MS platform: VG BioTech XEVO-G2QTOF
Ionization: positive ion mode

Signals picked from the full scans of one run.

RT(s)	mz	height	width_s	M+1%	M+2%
355	570.242	4.6e2	8	-	-
363	485.252	1.1e3	4	-	-
363	520.290	5.6e2	3	45	-
364	211.132	4.8e2	5	23	-
368	283.167	6.1e2	1	-	-
368	504.294	5.2e2	3	-	-
369	283.170	1.2e3	2	14	-
369	469.260	5.1e2	2	-	-
370	551.236	5.3e2	2	-	-
371	569.239	1.5e3	4	-	-
371	226.179	4.5e2	4	-	-
371	171.101	2.9e3	4	7	-
373	567.223	6.1e2	4	13	-
373	533.217	4.6e2	7	-	-
375	169.085	9.4e3	4	8	-
375	1137.477	2.0e3	3	52	18
375	471.273	1.7e3	4	28	-
375	1057.523	1.1e3	4	37	27
375	435.252	1.1e3	4	19	-
375	453.264	5.2e2	4	37	-
376	551.231	4.6e3	4	33	4
376	123.080	1.2e3	4	11	-
376	125.096	1.2e3	5	-	-
376	1058.511	6.5e2	3	-	-
376	586.270	4.6e2	4	-	-
382	527.241	4.7e2	2	-	-
382	285.183	6.9e2	4	33	-
382	471.274	6.3e2	1	-	-
382	534.343	4.6e2	4	-	-
384	283.171	5.3e2	2	-	-
384	293.213	6.2e2	1	-	-
384	283.166	5.9e2	1	-	-
384	451.247	4.9e2	3	36	-
384	469.261	4.8e2	3	29	-
385	158.961	8.8e2	29	-	-
385	504.294	4.8e2	1	-	-
386	515.210	1.2e3	4	28	17
388	158.003	5.4e2	18	-	-
390	535.236	4.7e2	4	-	-
392	171.101	2.5e3	4	11	-
392	435.255	5.5e2	4	36	-
399	551.232	7.6e2	4	-	-
400	533.220	5.6e2	5	43	-
403	689.355	8.3e2	3	37	10
403	423.288	1.3e3	4	37	8
403	749.379	7.8e2	4	-	-
404	749.366	7.3e2	1	-	-
406	158.000	5.2e2	8	-	-
408	184.984	5.6e2	2	-	-
410	269.189	4.8e2	4	-	-
410	490.318	5.6e2	1	-	-
411	437.267	1.2e3	4	-	-
411	455.273	5.1e2	3	-	-
411	453.260	4.9e2	4	-	-
414	973.530	2.4e4	5	60	19
414	469.258	2.0e4	6	29	5
414	169.085	1.1e4	6	-	-
414	283.169	7.7e3	7	20	-
414	301.180	5.7e3	6	19	-
414	1011.484	4.3e3	5	80	33
414	504.296	2.7e3	6	27	-
414	433.238	2.6e3	6	24	-
414	265.158	2.2e3	7	-	-
414	283.606	2.0e3	5	-	-
414	125.096	1.6e3	6	-	-
414	123.080	1.6e3	6	5	-
414	532.327	1.5e3	8	42	9
414	515.228	1.0e3	7	-	-
414	995.508	8.9e2	4	-	-
414	304.118	7.0e2	7	39	-
414	955.506	6.2e2	6	-	-
414	415.224	5.1e2	6	-	-
415	525.226	2.7e3	7	40	11
415	451.247	2.6e3	7	24	-
419	504.287	6.8e2	2	-	-
422	516.328	5.5e2	1	24	-
422	435.253	8.3e2	1	-	-
427	158.003	5.1e2	9	-	-
431	90.506	4.5e2	5	-	-
431	171.100	6.6e2	2	-	-
431	435.250	5.5e2	4	-	-
431	453.267	4.9e2	3	-	-
432	534.342	4.6e2	2	-	-
432	171.103	4.7e2	2	-	-
433	158.004	4.9e2	2	-	-
433	514.318	8.8e2	5	30	-
434	433.237	2.1e3	4	-	-
434	507.219	6.6e2	2	-	-
435	451.243	8.6e2	3	46	-
435	486.284	8.4e2	4	-	-
435	415.229	6.5e2	2	-	-
435	451.255	9.6e2	3	-	-
443	267.171	4.6e2	2	-	-
444	311.199	4.8e2	4	-	-
445	435.253	1.3e3	3	-	-
447	177.054	1.4e3	5	11	-
448	149.023	1.2e3	5	-	-
454	316.282	7.7e2	3	-	-
455	497.271	6.4e2	3	39	-
456	158.961	4.9e2	9	-	-
464	172.169	6.8e2	4	-	-
464	158.963	5.8e2	1	-	-
467	158.961	4.5e2	12	-	-
469	90.505	4.8e2	2	-	-
473	318.302	7.7e2	3	-	-
477	285.184	1.8e3	5	26	-
478	169.085	2.5e3	5	8	-
478	453.262	2.2e3	5	31	-
478	285.185	2.0e3	5	24	-
478	267.175	1.1e3	5	28	-
478	941.537	1.0e3	3	-	-
479	488.300	1.4e3	4	22	3
479	509.228	1.0e3	4	47	14
479	516.332	9.3e2	5	-	-
483	184.982	5.1e2	4	-	-
486	183.080	7.7e2	3	20	-
492	111.521	5.5e2	7	-	-
493	325.237	8.3e2	3	-	-
498	285.185	5.1e2	2	16	-
499	293.211	6.9e2	3	24	12
503	353.269	5.1e2	2	35	-
506	139.988	5.0e2	15	-	-
512	518.325	1.4e3	4	-	-
512	111.521	6.5e2	5	-	-
519	139.987	4.8e2	5	-	-
523	518.324	9.8e2	4	34	-
545	478.292	1.8e3	4	32	-
548	520.340	5.0e3	4	29	-
553	353.270	9.7e2	3	25	-
557	478.293	1.7e3	5	23	-
559	520.340	4.8e3	5	26	5
559	184.985	7.9e2	14	-	-
568	139.988	6.0e2	5	-	-
578	354.409	6.7e2	6	28	-
579	111.521	6.2e2	8	-	-
586	90.506	6.8e2	3	-	-
588	454.293	1.8e3	5	-	-
591	496.340	3.0e3	5	27	-
593	522.355	7.3e2	6	-	-
595	522.364	4.8e2	2	-	-
596	111.522	5.0e2	2	-	-
603	91.503	4.9e2	4	-	-
604	186.981	4.9e2	20	-	-
605	184.985	1.0e3	46	-	-
606	522.362	5.2e2	2	-	-
607	149.023	9.6e2	5	11	-
613	90.506	8.8e2	15	-	-
620	283.259	4.9e2	2	-	-
621	283.264	6.4e2	3	-	-
625	139.989	6.1e2	2	-	-
627	111.521	8.7e2	3	-	-
628	223.988	4.8e2	14	-	-
629	255.210	4.7e2	3	-	-
629	113.017	4.6e2	8	-	-
629	173.132	4.8e2	4	-	-
630	139.987	6.8e2	36	-	-
630	139.988	6.8e2	7	-	-
638	283.265	6.5e2	6	-	-
639	112.518	4.8e2	3	-	-
645	111.020	7.5e3	50	-	-
645	112.018	2.8e3	84	-	-
645	90.506	1.2e3	4	-	-
645	111.521	1.0e3	3	-	-
648	267.270	7.5e2	3	-	-
649	283.262	9.8e2	4	-	-
649	606.252	7.5e2	1	-	-
652	188.955	5.9e2	2	-	-
652	570.599	7.2e2	4	-	-
652	255.232	5.7e2	3	25	-
652	633.425	5.6e2	4	-	-
652	633.406	8.2e2	4	-	-
655	263.236	8.7e2	8	-	-
655	598.629	8.3e2	5	36	-
656	267.268	5.1e3	9	18	-
656	279.232	1.5e3	5	20	-
656	459.309	8.5e2	10	28	-
656	421.353	8.0e2	10	-	-
656	649.413	5.3e2	6	42	-
657	600.417	2.1e4	3	-	-
657	599.411	1.6e4	4	-	-
657	617.420	7.4e3	7	34	7
657	181.122	3.4e3	10	16	-
657	633.415	2.1e3	7	49	-
657	317.211	1.6e3	7	-	-
657	581.405	1.5e3	4	-	-
657	383.258	1.4e3	6	-	-
657	435.288	1.3e3	5	-	-
657	626.656	1.1e3	4	-	-
657	381.352	1.1e3	8	33	-
657	584.424	8.0e2	6	-	-
657	421.357	5.2e2	7	-	-
658	616.411	5.5e3	9	-	-
658	163.113	7.8e2	11	-	-
658	167.107	7.3e2	5	-	-
658	291.199	7.3e2	7	-	-
658	503.335	6.3e2	13	26	-
658	655.382	5.7e2	7	64	-
658	598.396	5.3e2	8	-	-
658	662.415	4.7e2	7	34	-
659	615.405	4.0e3	11	-	-
